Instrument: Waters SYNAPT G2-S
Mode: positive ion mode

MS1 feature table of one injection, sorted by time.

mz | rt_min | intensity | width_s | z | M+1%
196.912 | 4.93 | 5.1e2 | 145 | - | -
250.900 | 4.93 | 5.0e2 | 52 | - | -
111.969 | 4.93 | 4.0e2 | 36 | - | -
291.157 | 4.93 | 2.5e2 | 31 | - | -
222.960 | 4.93 | 2.4e2 | 33 | - | -
219.173 | 4.93 | 2.3e2 | 31 | - | -
461.106 | 4.98 | 1.4e3 | 24 | - | -
199.021 | 4.98 | 1.4e3 | 16 | - | -
149.096 | 4.98 | 1.2e3 | 23 | - | -
455.186 | 4.98 | 1.1e3 | 16 | - | -
523.080 | 4.98 | 1.0e3 | 24 | - | -
158.961 | 4.98 | 9.8e2 | 119 | - | -
179.034 | 4.98 | 8.7e2 | 24 | - | -
245.894 | 4.98 | 8.1e2 | 116 | - | -
114.971 | 4.98 | 7.6e2 | 91 | - | -
167.107 | 4.98 | 6.5e2 | 36 | - | -
223.906 | 4.98 | 6.4e2 | 132 | - | -
192.948 | 4.98 | 5.7e2 | 177 | - | -
196.975 | 4.98 | 4.7e2 | 61 | - | -
214.986 | 4.98 | 4.5e2 | 25 | - | -
145.930 | 4.98 | 2.6e2 | 108 | - | -
188.938 | 4.98 | 2.0e2 | 36 | - | -
191.931 | 4.98 | 1.8e2 | 48 | - | -
197.908 | 4.98 | 1.8e2 | 33 | - | -
181.086 | 5.06 | 1.4e3 | 33 | - | -
385.147 | 5.06 | 1.2e3 | 31 | - | -
209.938 | 5.06 | 7.0e2 | 81 | - | -
427.154 | 5.06 | 5.2e2 | 31 | - | -
158.002 | 5.06 | 3.3e2 | 20 | - | -
138.964 | 5.06 | 3.2e2 | 51 | - | -
220.111 | 5.06 | 2.6e2 | 40 | - | -
295.147 | 5.06 | 1.7e2 | 39 | - | -
383.129 | 5.12 | 1.2e3 | 28 | - | -
191.940 | 5.12 | 8.9e2 | 84 | - | -
318.225 | 5.18 | 1.2e3 | 12 | - | -
345.175 | 5.18 | 3.7e2 | 24 | - | -
125.096 | 5.25 | 1.3e3 | 20 | - | -
286.921 | 5.25 | 3.8e2 | 59 | - | -
150.914 | 5.25 | 2.6e2 | 44 | - | -
230.141 | 5.25 | 2.6e2 | 48 | - | -
103.956 | 5.25 | 2.6e2 | 20 | - | -
134.061 | 5.25 | 2.1e2 | 28 | - | -
235.168 | 5.31 | 1.0e3 | 24 | - | -
245.076 | 5.31 | 3.3e2 | 31 | - | -
407.130 | 5.39 | 1.4e3 | 36 | - | -
203.106 | 5.45 | 1.4e3 | 12 | - | -
267.054 | 5.45 | 5.6e2 | 24 | - | -
181.072 | 5.45 | 3.9e2 | 44 | - | -
207.109 | 5.45 | 3.6e2 | 35 | - | -
282.221 | 5.45 | 2.8e2 | 39 | - | -
309.935 | 5.45 | 2.5e2 | 71 | - | -
156.890 | 5.45 | 2.3e2 | 31 | - | -
237.149 | 5.53 | 1.4e3 | 20 | - | -
331.208 | 5.53 | 8.4e2 | 24 | - | -
191.104 | 5.53 | 5.1e2 | 28 | - | -
221.154 | 5.58 | 8.0e2 | 23 | - | -
209.940 | 5.64 | 5.2e2 | 36 | - | -
101.940 | 5.64 | 4.4e2 | 33 | - | -
279.157 | 5.64 | 3.9e2 | 33 | - | -
171.100 | 5.64 | 3.6e2 | 36 | - | -
125.096 | 5.72 | 1.4e3 | 20 | - | -
473.199 | 5.86 | 1.2e3 | 28 | - | -
110.009 | 5.86 | 4.1e2 | 175 | - | -
250.898 | 5.86 | 3.8e2 | 59 | - | -
372.236 | 5.92 | 1.6e3 | 17 | - | -
469.204 | 5.92 | 1.5e3 | 20 | - | -
269.136 | 5.92 | 1.4e3 | 36 | - | -
425.174 | 5.92 | 8.6e2 | 20 | - | -
273.165 | 5.92 | 8.0e2 | 52 | - | -
180.102 | 6.00 | 1.7e3 | 20 | - | -
229.121 | 6.00 | 1.5e3 | 15 | - | -
201.128 | 6.00 | 1.4e3 | 57 | - | -
245.116 | 6.00 | 1.4e3 | 20 | - | -
123.080 | 6.00 | 1.2e3 | 33 | - | -
356.242 | 6.00 | 1.0e3 | 25 | - | -
163.111 | 6.00 | 6.9e2 | 43 | - | -
209.115 | 6.00 | 6.4e2 | 32 | - | -
187.111 | 6.00 | 5.5e2 | 32 | - | -
239.088 | 6.00 | 5.3e2 | 52 | - | -
330.170 | 6.05 | 1.3e3 | 33 | - | -
203.142 | 6.05 | 1.3e3 | 66 | - | -
433.182 | 6.05 | 1.0e3 | 41 | - | -
104.071 | 6.05 | 4.1e2 | 40 | - | -
269.189 | 6.11 | 1.7e3 | 41 | - | -
128.062 | 6.11 | 1.6e3 | 41 | - | -
239.163 | 6.11 | 1.6e3 | 41 | - | -
107.086 | 6.11 | 1.5e3 | 61 | - | -
121.064 | 6.11 | 1.5e3 | 15 | - | -
499.213 | 6.11 | 1.4e3 | 15 | - | -
279.156 | 6.11 | 1.4e3 | 61 | - | -
149.132 | 6.11 | 1.3e3 | 82 | - | -
236.168 | 6.11 | 1.1e3 | 37 | - | -
471.219 | 6.11 | 9.4e2 | 29 | - | -
179.069 | 6.11 | 8.9e2 | 28 | - | -
181.086 | 6.19 | 1.8e3 | 25 | - | -
219.137 | 6.19 | 1.4e3 | 57 | - | -
311.146 | 6.19 | 1.4e3 | 45 | - | -
135.080 | 6.19 | 1.3e3 | 49 | - | -
467.189 | 6.19 | 8.8e2 | 32 | - | -
551.279 | 6.19 | 8.7e2 | 54 | - | -
